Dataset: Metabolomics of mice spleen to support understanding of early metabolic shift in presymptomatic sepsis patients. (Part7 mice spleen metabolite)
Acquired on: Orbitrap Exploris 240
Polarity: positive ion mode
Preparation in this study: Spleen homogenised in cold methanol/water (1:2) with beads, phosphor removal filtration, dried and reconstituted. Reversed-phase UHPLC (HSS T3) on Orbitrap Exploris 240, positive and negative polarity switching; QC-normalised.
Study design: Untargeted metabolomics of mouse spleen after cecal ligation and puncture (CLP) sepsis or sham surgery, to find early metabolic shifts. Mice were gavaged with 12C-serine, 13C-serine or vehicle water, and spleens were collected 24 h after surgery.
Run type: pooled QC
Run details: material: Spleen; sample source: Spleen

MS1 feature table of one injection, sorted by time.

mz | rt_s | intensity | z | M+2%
88.021 | 426 | 7.8e5 | - | -
511.328 | 426 | 7.6e5 | 2 | -
770.700 | 426 | 7.5e5 | - | -
285.131 | 426 | 4.5e5 | - | -
245.138 | 426 | 3.6e5 | - | -
721.423 | 426 | 3.2e5 | 3 | -
939.739 | 426 | 3.2e5 | 3 | -
241.204 | 427 | 2.3e6 | 2 | -
228.232 | 427 | 8.0e5 | - | -
846.367 | 427 | 5.3e5 | - | -
167.107 | 427 | 3.6e5 | - | -
344.254 | 428 | 2.9e6 | - | -
852.693 | 428 | 1.9e6 | 2 | -
852.442 | 428 | 1.2e6 | 2 | -
366.236 | 428 | 1.1e6 | - | -
682.356 | 428 | 9.6e5 | - | -
533.341 | 428 | 7.9e5 | 2 | -
682.556 | 428 | 7.3e5 | - | -
213.160 | 428 | 5.5e5 | - | -
682.758 | 428 | 5.3e5 | - | -
280.238 | 428 | 5.1e5 | - | -
682.156 | 428 | 3.7e5 | - | -
815.422 | 428 | 3.2e5 | - | -
159.065 | 428 | 2.7e6 | 1 | -
627.688 | 428 | 1.7e6 | 3 | -
219.138 | 428 | 9.5e5 | - | -
335.134 | 428 | 5.6e5 | - | -
301.162 | 428 | 4.4e5 | - | -
768.226 | 429 | 2.2e6 | 3 | -
921.869 | 429 | 2.0e6 | - | -
768.727 | 429 | 1.9e6 | - | -
922.070 | 429 | 1.5e6 | - | -
922.271 | 429 | 1.4e6 | - | -
921.669 | 429 | 1.3e6 | - | -
904.463 | 429 | 1.1e6 | - | -
753.887 | 429 | 1.1e6 | 3 | -
229.227 | 429 | 9.3e5 | - | -
768.058 | 429 | 8.7e5 | - | -
555.354 | 429 | 8.5e5 | 2 | -
904.663 | 429 | 8.0e5 | - | -
904.262 | 429 | 7.8e5 | - | -
921.469 | 429 | 7.5e5 | 1 | -
753.720 | 429 | 6.7e5 | 3 | -
552.843 | 429 | 6.7e5 | 2 | -
780.692 | 429 | 6.7e5 | - | -
780.442 | 429 | 6.5e5 | 2 | -
697.899 | 429 | 5.9e5 | - | -
366.176 | 429 | 5.7e5 | - | -
373.090 | 429 | 5.2e5 | - | -
229.143 | 429 | 5.1e5 | - | -
780.190 | 429 | 4.0e5 | - | -
753.554 | 429 | 3.3e5 | - | -
905.064 | 429 | 3.2e5 | - | -
332.197 | 430 | 1.2e6 | 1 | -
577.367 | 430 | 5.9e5 | 2 | -
904.865 | 430 | 5.1e5 | - | -
173.117 | 430 | 3.5e5 | - | -
241.141 | 430 | 3.4e5 | - | -
780.565 | 430 | 3.0e5 | - | -
354.179 | 430 | 2.8e5 | - | -
536.342 | 430 | 7.7e5 | - | -
223.130 | 430 | 4.9e5 | - | -
614.838 | 430 | 4.6e5 | 2 | -
107.085 | 430 | 4.3e5 | - | -
321.131 | 430 | 3.4e5 | - | -
973.297 | 430 | 3.3e5 | - | -
169.122 | 430 | 3.2e5 | - | -
639.327 | 430 | 3.0e5 | - | -
973.700 | 430 | 2.8e5 | - | -
599.380 | 431 | 6.0e5 | 2 | -
811.249 | 431 | 5.2e5 | - | -
378.239 | 431 | 4.6e5 | - | -
695.643 | 431 | 4.0e5 | - | -
811.582 | 431 | 3.6e5 | - | -
973.498 | 431 | 3.0e5 | - | -
695.501 | 431 | 2.9e5 | - | -
811.081 | 431 | 2.8e5 | 3 | -
805.933 | 432 | 7.5e5 | - | -
805.683 | 432 | 6.2e5 | 2 | -
621.394 | 432 | 4.6e5 | 2 | -
805.432 | 432 | 4.6e5 | 1 | -
644.748 | 432 | 4.0e5 | - | -
644.948 | 432 | 3.7e5 | - | -
228.150 | 432 | 3.3e5 | - | -
330.239 | 432 | 3.2e5 | - | -
251.185 | 433 | 2.7e6 | 1 | -
782.756 | 433 | 7.7e5 | - | -
273.167 | 433 | 6.4e5 | - | -
643.407 | 433 | 3.9e5 | - | -
117.091 | 433 | 3.3e5 | - | -
783.427 | 433 | 3.2e5 | - | -
331.142 | 434 | 9.9e5 | - | -
177.112 | 434 | 1.3e6 | - | -
327.170 | 434 | 1.2e6 | - | -
103.039 | 434 | 1.2e6 | - | -
199.094 | 434 | 9.5e5 | - | -
121.050 | 434 | 5.3e5 | - | -
101.060 | 434 | 4.0e5 | - | -
687.432 | 434 | 3.1e5 | - | -
637.429 | 434 | 3.0e5 | - | -
332.197 | 435 | 2.0e6 | - | -
155.047 | 435 | 1.3e6 | - | -
354.179 | 435 | 6.9e5 | - | -
127.015 | 435 | 6.0e5 | - | -
366.181 | 435 | 3.5e5 | - | -
488.158 | 436 | 3.8e5 | - | -
88.022 | 436 | 1.1e6 | - | -
179.107 | 436 | 8.9e5 | - | -
163.061 | 436 | 7.7e5 | - | -
181.071 | 436 | 7.4e5 | - | -
189.037 | 436 | 6.9e5 | - | -
231.207 | 437 | 2.1e6 | - | -
225.043 | 437 | 2.1e6 | - | -
651.872 | 437 | 1.8e6 | 2 | -
211.094 | 437 | 1.2e6 | - | -
265.035 | 437 | 8.0e5 | - | -
151.112 | 437 | 7.9e5 | - | -
223.130 | 437 | 6.6e5 | - | -
203.128 | 437 | 6.0e5 | - | -
189.112 | 437 | 5.8e5 | - | -
171.102 | 437 | 5.8e5 | - | -
202.144 | 437 | 5.2e5 | - | -
133.101 | 437 | 5.1e5 | - | -
183.102 | 437 | 4.0e5 | - | -
123.117 | 437 | 3.7e5 | - | -
93.070 | 437 | 3.7e5 | - | -
725.380 | 438 | 7.0e5 | 3 | -
842.052 | 438 | 6.5e5 | - | -
841.853 | 438 | 4.9e5 | - | -
834.689 | 438 | 4.0e5 | - | -
367.238 | 438 | 2.3e6 | 1 | -
204.105 | 438 | 9.0e5 | - | -
289.122 | 438 | 4.9e5 | - | -
227.091 | 438 | 4.5e5 | - | -
195.138 | 438 | 3.5e5 | - | -
648.781 | 438 | 2.9e5 | - | -
756.577 | 439 | 5.0e5 | - | -
227.125 | 440 | 1.9e6 | - | -
172.133 | 440 | 1.7e6 | - | -
101.096 | 440 | 1.6e6 | - | -
155.107 | 440 | 8.9e5 | - | -
185.115 | 440 | 8.1e5 | - | -
195.099 | 440 | 6.4e5 | - | -
83.086 | 440 | 5.5e5 | - | -
173.117 | 440 | 3.8e5 | - | -
109.101 | 440 | 3.6e5 | - | -
213.160 | 440 | 9.2e5 | - | -
129.091 | 441 | 7.9e5 | - | -
198.149 | 442 | 1.0e6 | - | -
651.368 | 442 | 2.5e6 | 3 | -
780.200 | 442 | 1.2e6 | - | -
780.400 | 442 | 6.7e5 | - | -
839.460 | 442 | 5.5e5 | - | -
779.800 | 442 | 4.4e5 | - | -
186.149 | 442 | 4.3e5 | - | -
255.207 | 443 | 2.4e6 | - | -
89.071 | 443 | 1.3e6 | - | -
177.127 | 443 | 7.6e5 | - | -
254.173 | 444 | 2.9e6 | - | -
222.146 | 444 | 1.5e6 | - | -
183.138 | 444 | 1.1e6 | - | -
207.159 | 444 | 7.9e5 | - | -
201.149 | 444 | 6.1e5 | - | -
165.127 | 444 | 5.5e5 | - | -
151.096 | 444 | 4.3e5 | - | -
261.127 | 444 | 2.5e6 | - | -
225.043 | 444 | 1.4e6 | - | -
95.085 | 444 | 1.0e6 | - | -
767.101 | 446 | 2.4e6 | - | -
828.308 | 446 | 2.1e6 | - | -
739.633 | 446 | 2.1e6 | - | -
828.187 | 446 | 1.8e6 | 1 | -
739.597 | 446 | 1.6e6 | - | -
739.812 | 446 | 1.5e6 | - | -
479.321 | 446 | 1.4e6 | - | -
767.249 | 446 | 1.2e6 | - | -
862.779 | 446 | 1.2e6 | - | -
828.148 | 446 | 1.2e6 | - | -
862.903 | 446 | 1.2e6 | - | -
767.322 | 446 | 1.1e6 | - | -
900.202 | 446 | 1.1e6 | - | -
862.612 | 446 | 9.1e5 | - | -
739.525 | 446 | 8.4e5 | - | -
767.765 | 446 | 7.9e5 | - | -
766.878 | 446 | 2.8e6 | - | -
766.990 | 446 | 2.8e6 | - | -
796.682 | 446 | 2.8e6 | - | -
796.642 | 446 | 2.8e6 | - | -
766.953 | 446 | 2.7e6 | - | -
828.227 | 446 | 2.6e6 | - | -
767.027 | 446 | 2.4e6 | - | -
828.388 | 446 | 2.4e6 | - | -
739.705 | 446 | 2.3e6 | - | -
862.820 | 446 | 2.2e6 | - | -
350.181 | 446 | 2.0e6 | - | -
739.669 | 446 | 1.9e6 | - | -
796.334 | 446 | 1.9e6 | - | -
766.840 | 446 | 1.7e6 | 3 | -
796.605 | 446 | 1.6e6 | - | -
828.107 | 446 | 1.5e6 | - | -
828.347 | 446 | 1.5e6 | - | -
796.758 | 446 | 1.5e6 | - | -
828.468 | 446 | 1.4e6 | - | -
796.295 | 446 | 1.4e6 | 2 | -
828.506 | 446 | 1.4e6 | - | -
355.137 | 446 | 1.3e6 | - | -
828.943 | 446 | 1.1e6 | - | -
767.843 | 446 | 1.0e6 | - | -
768.950 | 446 | 9.3e5 | - | -
900.291 | 446 | 9.1e5 | - | -
828.069 | 446 | 8.8e5 | - | -
900.420 | 446 | 8.3e5 | - | -
741.557 | 446 | 8.2e5 | - | -
767.806 | 446 | 6.8e5 | - | -
739.777 | 446 | 6.2e5 | - | -
862.032 | 446 | 5.0e5 | - | -
940.939 | 446 | 4.5e5 | - | -
796.182 | 446 | 4.3e5 | - | -
800.174 | 446 | 4.0e5 | - | -
767.212 | 447 | 1.9e6 | - | -
739.561 | 447 | 1.9e6 | - | -
796.374 | 447 | 1.8e6 | 1 | 44
862.735 | 447 | 1.7e6 | - | -
796.719 | 447 | 1.2e6 | 2 | -
830.666 | 447 | 1.0e6 | - | -
652.555 | 447 | 1.0e6 | - | -
941.027 | 447 | 7.4e5 | - | -
828.548 | 447 | 6.7e5 | - | -
796.951 | 447 | 4.6e5 | - | -
652.154 | 448 | 2.5e6 | - | -
652.355 | 448 | 2.4e6 | - | -
651.753 | 448 | 2.0e6 | - | -
814.439 | 448 | 1.8e6 | 2 | -
202.078 | 448 | 1.6e6 | - | -
862.655 | 448 | 1.1e6 | - | -
203.086 | 448 | 4.9e5 | - | -
830.345 | 448 | 3.9e5 | - | -
565.711 | 448 | 2.5e6 | - | -
807.447 | 448 | 2.1e6 | 3 | -
566.313 | 448 | 1.9e6 | - | -
309.227 | 448 | 1.3e6 | - | -
942.516 | 448 | 1.2e6 | - | -
798.410 | 448 | 8.3e5 | - | -
771.438 | 450 | 2.4e6 | - | -
770.635 | 450 | 2.2e6 | 1 | -
643.033 | 450 | 1.6e6 | - | -
167.107 | 450 | 4.2e5 | - | -
562.908 | 450 | 2.9e6 | - | -
642.364 | 450 | 1.7e6 | - | -
709.131 | 450 | 1.3e6 | 2 | -
78.210 | 450 | 1.2e6 | - | -
717.115 | 450 | 1.2e6 | - | -
708.879 | 450 | 1.1e6 | 2 | -
945.500 | 450 | 7.6e5 | - | -
944.837 | 450 | 6.5e5 | - | -
955.813 | 450 | 6.0e5 | - | -
563.510 | 451 | 2.2e6 | - | -
965.744 | 451 | 1.9e6 | - | -
965.493 | 451 | 1.5e6 | 2 | -
716.863 | 451 | 9.3e5 | 2 | -
856.802 | 452 | 8.1e5 | - | -
293.196 | 452 | 4.7e5 | - | -
155.107 | 452 | 5.6e5 | - | -
212.164 | 454 | 1.2e6 | - | -
795.412 | 454 | 3.7e5 | - | -
158.027 | 454 | 1.9e6 | - | -
236.072 | 454 | 1.7e6 | - | -
197.151 | 455 | 7.4e5 | - | -
109.065 | 455 | 5.9e5 | - | -
151.112 | 455 | 4.4e5 | - | -
287.149 | 456 | 2.1e6 | - | -
214.180 | 456 | 1.8e6 | - | -
347.170 | 456 | 1.1e6 | - | -
268.188 | 456 | 8.3e5 | - | -
236.162 | 456 | 6.1e5 | - | -
891.826 | 456 | 6.0e5 | - | -
179.143 | 456 | 2.9e5 | - | -
247.130 | 456 | 9.3e5 | - | -
728.444 | 456 | 3.2e5 | - | -
207.138 | 457 | 2.0e6 | - | -
203.128 | 458 | 1.2e6 | - | -
669.369 | 458 | 8.1e5 | - | -
461.291 | 458 | 7.9e5 | - | -
216.196 | 458 | 7.8e5 | - | -
439.278 | 458 | 6.4e5 | - | -
225.110 | 458 | 5.1e5 | - | -
238.178 | 458 | 4.2e5 | - | -
185.117 | 458 | 3.6e5 | - | -
217.143 | 458 | 3.4e5 | - | -
213.149 | 458 | 2.9e5 | - | -
181.122 | 458 | 1.0e6 | - | -
483.304 | 458 | 7.9e5 | - | -
505.317 | 458 | 7.4e5 | - | -
527.330 | 459 | 7.1e5 | 2 | -
549.343 | 459 | 6.1e5 | - | -
628.353 | 459 | 6.0e5 | - | -
820.053 | 460 | 2.5e6 | - | -
683.379 | 460 | 2.5e6 | 3 | -
87.044 | 460 | 2.4e6 | - | -
819.853 | 460 | 2.2e6 | - | -
570.423 | 460 | 2.1e6 | 1 | -
820.253 | 460 | 2.1e6 | - | -
683.880 | 460 | 1.7e6 | - | -
205.143 | 460 | 1.3e6 | - | -
820.454 | 460 | 1.3e6 | - | -
683.211 | 460 | 1.2e6 | 1 | -
819.652 | 460 | 1.1e6 | 1 | -
381.254 | 460 | 1.0e6 | - | -
223.132 | 460 | 3.3e5 | - | -
257.222 | 460 | 1.3e6 | - | -
186.149 | 460 | 6.9e5 | - | -
241.141 | 460 | 6.3e5 | - | -
187.133 | 460 | 4.6e5 | - | -
169.122 | 460 | 3.1e5 | - | -
332.161 | 461 | 2.2e6 | 1 | -
337.116 | 461 | 6.8e5 | - | -
315.134 | 461 | 6.8e5 | - | -
384.296 | 461 | 6.0e5 | - | -
144.138 | 461 | 5.7e5 | - | -
279.204 | 461 | 4.1e5 | - | -
201.149 | 461 | 3.5e5 | - | -
367.269 | 461 | 3.5e5 | - | -
256.191 | 461 | 2.8e5 | - | -
163.075 | 462 | 9.0e5 | - | -
239.127 | 462 | 3.4e5 | - | -
259.238 | 463 | 1.7e6 | - | -
266.173 | 464 | 2.6e6 | - | -
217.122 | 464 | 1.1e6 | - | -
267.195 | 464 | 4.1e5 | - | -
200.165 | 464 | 4.0e5 | - | -
299.062 | 464 | 1.5e6 | - | -
495.224 | 464 | 1.1e6 | - | -
339.054 | 464 | 6.9e5 | - | -
192.138 | 464 | 4.6e5 | - | -
113.060 | 465 | 9.9e5 | - | -
795.105 | 465 | 8.2e5 | - | -
229.180 | 465 | 2.5e6 | - | -
177.055 | 465 | 2.2e6 | - | -
107.049 | 465 | 2.1e6 | - | -
266.152 | 465 | 2.1e6 | 1 | -
149.023 | 465 | 2.0e6 | - | -
298.178 | 465 | 1.6e6 | - | -
243.195 | 465 | 1.3e6 | - | -
242.211 | 465 | 9.0e5 | - | -
227.212 | 465 | 7.1e5 | - | -
95.085 | 465 | 6.1e5 | - | -
774.112 | 465 | 4.7e5 | - | -
246.222 | 465 | 4.6e5 | - | -
736.254 | 465 | 4.3e5 | - | -
133.101 | 465 | 4.0e5 | - | -
199.180 | 465 | 3.1e5 | - | -
151.148 | 465 | 3.1e5 | - | -
821.516 | 466 | 1.2e6 | - | -
762.979 | 466 | 7.8e5 | - | -
792.966 | 466 | 7.2e5 | - | -
821.669 | 466 | 6.7e5 | - | -
889.977 | 466 | 6.7e5 | - | -
889.892 | 466 | 6.7e5 | - | -
890.227 | 466 | 4.0e5 | - | -
97.101 | 466 | 3.7e5 | - | -
109.101 | 467 | 1.1e6 | - | -
712.115 | 467 | 5.3e5 | - | -
821.747 | 468 | 8.5e5 | - | -
763.123 | 468 | 8.4e5 | - | -
821.439 | 468 | 7.7e5 | - | -
821.363 | 468 | 6.6e5 | - | -
890.142 | 468 | 5.8e5 | - | -
762.907 | 468 | 5.7e5 | - | -
763.051 | 468 | 5.2e5 | - | -
255.158 | 468 | 4.9e5 | - | -
241.178 | 468 | 4.6e5 | - | -
793.270 | 468 | 3.3e5 | - | -
249.149 | 468 | 2.9e5 | - | -
123.080 | 468 | 2.9e5 | - | -
195.138 | 468 | 3.7e5 | - | -
217.143 | 468 | 3.4e5 | - | -
346.222 | 469 | 7.5e5 | - | -
191.164 | 469 | 4.4e5 | - | -
219.138 | 469 | 3.7e5 | - | -
225.043 | 469 | 1.2e6 | - | -
264.055 | 469 | 7.4e5 | - | -
826.765 | 469 | 2.9e5 | - | -
448.218 | 470 | 1.8e6 | - | -
237.079 | 470 | 8.3e5 | - | -
240.196 | 470 | 5.3e5 | - | -
215.164 | 470 | 4.0e5 | - | -
265.104 | 471 | 1.0e6 | - | -
170.154 | 471 | 7.8e5 | - | -
237.157 | 471 | 7.2e5 | - | -
304.894 | 471 | 4.0e5 | - | -
197.154 | 471 | 3.6e5 | - | -
201.148 | 471 | 2.9e5 | - | -
308.170 | 471 | 5.7e5 | - | -
237.147 | 471 | 4.9e5 | - | -
81.070 | 471 | 4.8e5 | - | -
185.154 | 471 | 2.8e5 | - | -
317.243 | 472 | 7.7e5 | - | -
102.091 | 472 | 3.6e5 | - | -
832.636 | 473 | 2.9e5 | - | -
174.992 | 473 | 1.4e6 | - | -
